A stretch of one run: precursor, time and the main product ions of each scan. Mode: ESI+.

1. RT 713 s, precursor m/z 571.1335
{"productMz": [82.950,149.038,164.014,174.151,184.887,190.895,223.063,224.067,225.055,263.156,291.975,299.068,301.052,360.767,456.197,510.088,528.015,543.101,544.097,545.104,546.068,571.131], "int": [41,22,25,24,29,24,29,38,24,29,37,31,45,37,24,28,25,125,42,69,22,1000]}

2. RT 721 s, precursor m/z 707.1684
{"productMz": [155.022,178.029,226.060,227.034,242.847,252.822,282.060,286.003,300.064,307.194,357.061,360.043,372.100,399.783,448.111,472.787,587.862,615.319,647.490,667.489,704.203,707.163], "int": [47,50,66,55,47,69,43,71,76,40,85,85,62,45,40,45,55,40,55,66,47,1000]}

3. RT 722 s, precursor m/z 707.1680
{"productMz": [207.033,207.099,224.066,225.059,275.192,283.026,285.016,297.090,299.078,303.055,356.066,357.077,361.023,371.094,372.103,373.098,430.072,431.088,446.120,447.123,449.071,707.168], "int": [13,19,18,25,15,31,14,17,14,13,28,26,18,56,36,51,14,27,15,38,16,1000]}

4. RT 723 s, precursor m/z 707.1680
{"productMz": [223.062,225.041,226.042,227.040,285.009,287.002,299.059,300.064,355.066,356.073,357.070,359.025,371.098,372.102,373.102,374.100,429.079,430.089,431.075,445.114,447.120,707.168], "int": [22,26,10,11,13,13,17,12,11,10,25,10,45,30,10,11,15,18,21,10,19,1000]}

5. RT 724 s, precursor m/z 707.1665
{"productMz": [207.029,223.057,225.055,226.051,227.035,285.008,297.089,299.063,300.064,301.071,302.064,355.068,356.069,357.066,360.033,371.099,372.101,373.090,429.091,430.082,447.120,707.168], "int": [18,14,20,11,12,19,10,23,10,13,10,24,24,20,19,29,23,24,13,12,16,1000]}

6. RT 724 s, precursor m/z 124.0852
{"productMz": [122.968,123.084,123.913,123.961,124.035,124.084], "int": [25,29,17,141,39,1000]}

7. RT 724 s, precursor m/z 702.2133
{"productMz": [149.044,207.028,223.060,224.061,225.042,266.992,268.974,281.050,283.031,285.007,286.008,299.062,301.056,355.070,357.070,359.026,371.100,372.096,429.086,430.080,445.107,446.118], "int": [210,169,302,238,516,266,214,238,153,331,246,706,173,778,185,290,1000,387,730,218,355,222]}

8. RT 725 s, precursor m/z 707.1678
{"productMz": [210.920,224.065,225.037,225.063,226.039,230.027,282.060,283.049,284.991,286.004,287.005,289.873,298.081,299.065,339.021,356.067,371.099,373.100,429.948,431.014,705.469,707.168], "int": [48,62,84,43,34,73,37,35,37,41,56,48,65,35,35,67,112,39,34,41,34,1000]}

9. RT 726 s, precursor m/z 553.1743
{"productMz": [115.964,194.024,298.346,337.012,414.792,421.748,430.742,547.364,550.614,551.263,553.174], "int": [63,123,111,51,91,71,95,51,126,47,1000]}

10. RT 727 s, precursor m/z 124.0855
{"productMz": [107.056,124.086], "int": [20,1000]}

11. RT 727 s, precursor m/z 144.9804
{"productMz": [121.965,123.964,131.960,133.958,144.978], "int": [1000,99,185,29,192]}

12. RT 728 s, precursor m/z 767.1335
{"productMz": [175.135,184.980,198.992,258.017,286.835,288.849,293.895,334.204,371.164,385.949,416.045,419.000,427.827,442.968,506.755,565.069,581.089,625.237,662.543,711.152,763.459,767.132], "int": [119,98,74,98,94,86,90,66,98,86,70,172,66,70,70,57,111,61,70,66,66,1000]}

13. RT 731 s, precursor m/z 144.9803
{"productMz": [121.964,123.964,131.961,132.960,133.958,144.980], "int": [1000,108,313,40,41,448]}

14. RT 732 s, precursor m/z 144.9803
{"productMz": [80.937,103.954,121.965,123.962,131.960,133.962,144.980], "int": [22,40,1000,50,199,27,303]}

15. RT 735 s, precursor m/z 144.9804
{"productMz": [121.964,123.963,131.959,144.980], "int": [1000,118,194,487]}

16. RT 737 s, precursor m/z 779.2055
{"productMz": [190.999,223.067,225.068,240.951,268.994,281.050,285.008,299.062,300.076,301.050,349.126,355.068,357.076,360.039,371.105,372.099,446.122,460.903,510.095,653.459,774.382,779.213], "int": [87,87,122,84,91,87,265,230,87,125,87,98,84,87,181,359,91,94,91,122,105,1000]}

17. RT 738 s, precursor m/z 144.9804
{"productMz": [86.062,103.952,121.964,123.964,131.960,131.992,133.958,144.980], "int": [21,24,1000,105,268,26,44,375]}

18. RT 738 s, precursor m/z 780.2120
{"productMz": [137.030,185.139,225.093,227.036,250.987,267.001,268.998,275.878,287.019,299.047,303.056,360.029,371.081,371.122,373.084,441.299,447.120,448.133,505.385,620.852,776.883,780.212], "int": [130,72,105,83,72,76,144,90,76,105,79,94,76,79,90,79,83,134,90,108,101,1000]}

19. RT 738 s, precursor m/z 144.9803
{"productMz": [121.964,123.961,131.962,133.961,144.981], "int": [1000,128,203,20,290]}

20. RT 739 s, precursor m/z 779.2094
{"productMz": [156.144,209.076,215.998,224.060,225.042,226.018,277.207,285.014,299.067,300.057,302.056,359.026,371.109,372.101,373.095,429.108,441.296,445.115,448.124,588.488,637.448,779.204], "int": [129,105,120,115,201,115,110,134,158,110,129,172,316,306,134,148,129,129,129,191,115,1000]}

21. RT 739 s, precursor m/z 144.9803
{"productMz": [121.964,123.958,131.960,133.960,144.980], "int": [1000,79,469,36,358]}

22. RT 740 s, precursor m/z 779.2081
{"productMz": [166.070,176.024,225.047,249.990,271.990,282.289,285.008,297.137,299.055,356.073,357.067,359.019,371.107,372.103,373.101,374.103,403.169,445.135,446.125,649.460,777.516,779.205], "int": [41,41,100,35,35,51,125,35,74,38,71,71,91,115,109,73,35,44,77,42,82,1000]}

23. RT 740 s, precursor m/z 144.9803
{"productMz": [121.933,121.964,122.964,123.963,131.961,144.980], "int": [25,1000,22,135,224,320]}

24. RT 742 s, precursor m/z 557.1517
{"productMz": [107.964,153.938,227.041,258.124,270.274,284.263,285.009,286.008,287.002,297.104,299.048,301.054,350.860,357.071,373.098,373.137,376.085,387.858,472.352,479.013,554.557,557.150], "int": [78,93,87,53,65,130,99,75,106,102,130,137,59,71,130,84,62,53,68,109,87,1000]}

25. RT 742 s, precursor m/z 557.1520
{"productMz": [217.946,223.065,225.055,227.034,298.077,298.109,300.062,301.053,357.062,357.120,358.075,372.094,373.085,380.785,402.028,421.871,447.112,509.481,515.351,554.554,555.536,557.148], "int": [36,30,54,44,33,28,42,43,63,28,44,45,28,30,33,29,51,33,34,79,46,1000]}

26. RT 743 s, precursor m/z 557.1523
{"productMz": [90.077,90.976,107.962,167.056,223.063,224.061,225.064,226.045,239.100,281.050,299.067,301.058,302.053,356.073,357.090,358.061,371.104,372.097,373.100,374.095,375.094,557.153], "int": [22,15,18,18,25,22,18,17,15,25,28,15,21,23,34,20,52,18,43,31,19,1000]}

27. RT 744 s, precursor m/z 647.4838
{"productMz": [149.045,163.098,190.898,215.999,261.825,272.166,291.155,301.793,359.069,369.229,374.730,391.245,391.276,446.671,519.388,534.397,644.176,644.300,645.183,645.375,645.450,647.480], "int": [99,55,95,119,80,174,60,75,90,139,85,99,99,70,95,55,70,75,114,80,85,1000]}

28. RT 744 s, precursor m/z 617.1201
{"productMz": [196.101,223.060,225.043,227.036,251.000,285.009,297.080,299.076,300.059,301.082,335.061,355.065,357.033,357.066,357.089,373.045,375.066,387.158,507.399,551.305,584.079,617.117], "int": [27,34,41,51,28,37,45,55,73,39,28,33,35,32,27,31,30,32,32,28,38,1000]}

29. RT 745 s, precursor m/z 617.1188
{"productMz": [115.112,207.031,224.058,224.979,225.034,225.063,226.056,248.984,281.048,287.031,297.081,299.081,301.055,302.079,303.092,309.833,342.769,357.065,373.111,452.795,534.732,617.118], "int": [35,29,58,29,41,42,27,27,40,28,41,58,64,27,29,27,58,59,40,36,36,1000]}

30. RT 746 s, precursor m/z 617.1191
{"productMz": [155.066,181.945,182.089,198.996,207.036,216.151,223.062,224.040,225.044,235.966,281.092,282.054,299.058,301.057,356.070,357.045,372.096,374.107,442.300,474.225,615.471,617.117], "int": [27,26,26,27,23,33,40,24,49,27,23,29,45,40,42,26,27,37,24,27,45,1000]}

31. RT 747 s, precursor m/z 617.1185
{"productMz": [208.165,209.006,223.062,224.054,225.047,226.052,244.838,257.176,265.092,283.031,298.085,299.051,300.055,301.063,357.074,365.769,372.100,373.841,493.373,554.502,613.160,617.120], "int": [40,57,126,38,107,41,41,43,38,77,51,37,70,146,44,38,58,38,44,38,52,1000]}

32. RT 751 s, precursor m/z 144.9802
{"productMz": [121.964,122.973,123.962,131.959,144.981], "int": [1000,23,103,125,421]}

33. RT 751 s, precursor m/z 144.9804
{"productMz": [121.965,122.967,123.963,131.960,144.980], "int": [1000,23,41,162,340]}

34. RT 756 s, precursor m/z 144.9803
{"productMz": [121.964,123.964,131.961,144.980], "int": [1000,110,189,304]}

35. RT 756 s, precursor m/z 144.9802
{"productMz": [121.964,123.963,131.960,144.980], "int": [1000,103,186,246]}

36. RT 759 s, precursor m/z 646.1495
{"productMz": [80.947,168.035,213.003,242.089,248.862,254.961,265.179,269.130,286.993,300.062,301.911,311.226,347.967,417.167,488.952,526.239,619.114,620.145,628.135,643.119,643.337,646.157], "int": [169,279,125,132,147,147,191,154,154,118,132,110,176,103,147,198,110,140,132,140,125,1000]}

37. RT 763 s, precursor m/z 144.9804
{"productMz": [121.964,123.961,131.960,144.981], "int": [1000,99,190,290]}

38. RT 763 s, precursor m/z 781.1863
{"productMz": [207.032,223.060,225.050,285.011,286.012,298.087,299.060,300.064,301.061,355.070,356.062,357.066,358.069,371.095,372.102,373.093,430.093,445.108,447.118,505.106,779.484,781.186], "int": [17,29,41,23,17,26,49,23,27,60,41,32,17,83,78,39,47,24,31,18,20,1000]}

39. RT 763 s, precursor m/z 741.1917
{"productMz": [147.060,149.046,223.059,225.039,226.037,239.090,269.000,281.051,282.054,299.060,300.058,301.049,302.057,341.015,344.976,357.069,359.022,360.023,415.035,429.087,503.102,505.104], "int": [115,296,132,316,112,158,152,204,106,1000,259,181,118,161,239,152,147,112,144,440,411,138]}

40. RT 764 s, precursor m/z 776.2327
{"productMz": [91.056,223.060,225.041,266.998,268.991,281.050,285.006,286.009,287.007,297.082,299.062,301.064,355.071,356.072,357.070,359.027,371.102,372.102,373.095,445.115,447.126,503.109], "int": [158,413,418,306,165,187,645,168,212,193,1000,186,777,186,243,303,972,262,232,393,168,200]}

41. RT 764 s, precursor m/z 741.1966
{"productMz": [149.045,167.058,221.083,225.042,239.091,281.049,282.055,283.027,285.010,299.059,300.060,301.061,344.973,355.066,359.028,360.028,415.033,416.022,429.085,430.088,503.106,504.108], "int": [240,111,112,149,235,101,67,70,130,1000,207,136,154,112,240,71,121,67,215,168,246,176]}

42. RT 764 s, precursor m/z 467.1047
{"productMz": [173.982,276.977,282.817,376.804,447.101,467.104], "int": [47,53,65,40,43,1000]}

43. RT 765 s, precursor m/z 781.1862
{"productMz": [207.030,223.064,224.067,226.041,227.041,285.010,297.078,299.066,300.063,301.058,355.068,356.070,357.067,371.103,372.099,373.094,429.089,430.094,445.125,446.123,447.118,781.187], "int": [18,26,12,11,14,15,23,45,25,20,49,24,31,64,45,33,20,21,37,33,23,1000]}

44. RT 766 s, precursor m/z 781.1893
{"productMz": [175.130,223.058,258.932,281.046,299.062,300.056,324.979,337.220,343.007,355.064,371.099,372.106,373.109,430.082,431.094,446.122,653.482,777.477,779.209,779.289,779.516,781.190], "int": [25,26,22,26,50,27,29,25,30,57,60,95,31,23,26,47,34,57,23,26,70,1000]}

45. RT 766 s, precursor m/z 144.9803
{"productMz": [121.964,123.963,131.959,133.958,144.981], "int": [1000,112,192,31,267]}

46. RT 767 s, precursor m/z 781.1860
{"productMz": [163.105,202.897,205.160,250.952,285.009,287.012,288.919,299.062,372.100,389.142,402.254,464.701,505.104,613.491,653.485,696.475,777.463,777.898,779.205,779.423,779.494,781.188], "int": [74,69,65,62,67,97,72,89,102,84,69,69,60,67,74,62,74,62,89,69,60,1000]}

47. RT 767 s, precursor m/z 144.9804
{"productMz": [101.069,121.965,123.962,131.961,133.974,144.980], "int": [23,1000,135,247,21,324]}

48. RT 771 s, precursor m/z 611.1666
{"productMz": [107.965,115.077,225.041,227.034,229.032,276.105,277.108,279.038,329.192,357.082,361.016,411.111,422.001,460.875,505.110,517.220,569.073,591.176,609.204,609.260,609.295,611.164], "int": [65,80,65,84,68,61,129,61,84,106,61,80,76,61,91,91,80,114,106,95,68,1000]}

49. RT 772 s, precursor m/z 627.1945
{"productMz": [148.992,152.964,190.910,207.031,209.012,220.135,225.045,227.032,269.706,284.824,291.124,301.058,371.099,373.091,374.117,482.248,483.347,489.067,512.992,624.225,625.242,627.194], "int": [34,27,32,34,47,33,153,40,37,47,33,50,35,81,31,34,31,31,29,51,80,1000]}

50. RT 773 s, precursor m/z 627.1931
{"productMz": [208.027,213.918,225.045,226.045,226.064,227.039,284.807,286.803,286.998,291.125,293.135,294.130,300.052,301.064,357.062,372.073,372.111,373.099,448.116,449.117,624.158,627.193], "int": [24,31,58,37,36,52,37,23,32,90,55,24,37,39,50,23,30,59,25,28,30,1000]}

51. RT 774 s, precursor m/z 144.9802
{"productMz": [121.964,123.964,131.961,133.960,144.981], "int": [1000,55,161,23,417]}

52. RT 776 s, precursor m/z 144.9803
{"productMz": [121.964,122.062,123.963,131.959,144.981], "int": [1000,27,89,197,313]}

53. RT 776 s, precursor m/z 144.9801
{"productMz": [121.964,122.964,123.962,131.960,133.957,144.979], "int": [1000,34,60,153,21,400]}

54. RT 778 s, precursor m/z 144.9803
{"productMz": [121.965,123.962,131.961,144.980], "int": [1000,145,135,325]}

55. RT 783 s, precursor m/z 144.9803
{"productMz": [121.964,122.968,123.962,131.959,144.980], "int": [1000,24,69,220,260]}

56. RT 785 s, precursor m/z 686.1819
{"productMz": [191.001,223.062,225.042,226.044,227.023,265.021,281.053,285.004,297.078,299.061,355.067,356.064,359.025,360.033,371.102,372.100,373.089,429.083,430.099,431.096,683.220,686.176], "int": [175,638,592,184,154,218,181,465,704,677,794,314,160,187,1000,580,326,275,157,184,172,707]}

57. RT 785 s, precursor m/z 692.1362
{"productMz": [115.112,190.902,197.082,209.007,215.032,223.056,225.040,226.033,267.998,283.028,299.054,301.058,355.062,356.069,357.078,359.034,372.098,373.100,374.090,565.589,689.173,692.136], "int": [75,63,75,72,70,112,131,65,72,133,180,107,79,68,119,79,75,137,131,63,77,1000]}

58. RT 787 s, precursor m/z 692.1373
{"productMz": [190.901,223.059,225.040,226.048,227.038,268.977,282.276,284.029,300.052,324.985,355.082,356.061,357.049,359.056,371.199,374.095,524.836,565.567,631.174,632.162,680.297,692.147], "int": [127,105,199,127,287,155,160,110,110,182,160,238,121,116,121,133,99,133,210,127,116,1000]}

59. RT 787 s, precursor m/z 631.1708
{"productMz": [125.035,209.018,223.063,266.997,297.073,299.053,299.080,300.049,301.062,356.077,357.063,359.034,360.023,371.105,373.095,374.097,375.091,429.076,446.122,447.120,507.401,631.171], "int": [45,47,103,97,42,72,47,54,39,58,97,88,61,106,169,55,46,43,62,69,55,1000]}

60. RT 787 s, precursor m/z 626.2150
{"productMz": [188.079,197.975,207.030,223.061,224.065,224.955,225.045,265.020,266.998,267.989,285.008,287.004,297.078,298.069,299.063,355.070,357.056,359.034,371.098,372.101,373.090,445.120], "int": [179,170,203,698,208,208,557,241,552,302,679,175,608,208,674,840,387,340,1000,670,278,288]}

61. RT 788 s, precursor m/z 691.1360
{"productMz": [223.065,225.040,227.040,252.993,266.021,268.007,270.973,281.055,299.053,300.064,301.059,310.311,355.082,356.070,357.073,371.110,372.093,373.091,374.090,404.978,629.470,691.141], "int": [150,131,92,95,114,86,92,114,184,265,195,206,89,201,153,92,134,131,89,78,86,1000]}

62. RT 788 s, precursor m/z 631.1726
{"productMz": [164.020,194.017,207.024,225.058,227.027,285.008,286.006,299.069,300.045,301.064,324.985,357.056,358.053,371.104,372.099,444.146,447.129,499.206,587.562,628.469,629.486,631.170], "int": [158,94,94,84,94,79,89,153,104,119,89,149,94,163,223,99,119,134,124,183,89,1000]}

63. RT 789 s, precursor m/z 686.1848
{"productMz": [209.006,223.060,224.066,225.043,227.018,227.040,265.017,267.001,281.053,283.034,285.008,297.087,299.062,300.057,301.053,355.070,356.071,359.036,371.096,372.104,373.078,374.081], "int": [223,277,281,639,177,154,154,662,358,146,777,281,992,223,188,1000,419,285,604,496,188,150]}

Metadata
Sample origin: Citrus sinensis
MS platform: maXis 4G
Study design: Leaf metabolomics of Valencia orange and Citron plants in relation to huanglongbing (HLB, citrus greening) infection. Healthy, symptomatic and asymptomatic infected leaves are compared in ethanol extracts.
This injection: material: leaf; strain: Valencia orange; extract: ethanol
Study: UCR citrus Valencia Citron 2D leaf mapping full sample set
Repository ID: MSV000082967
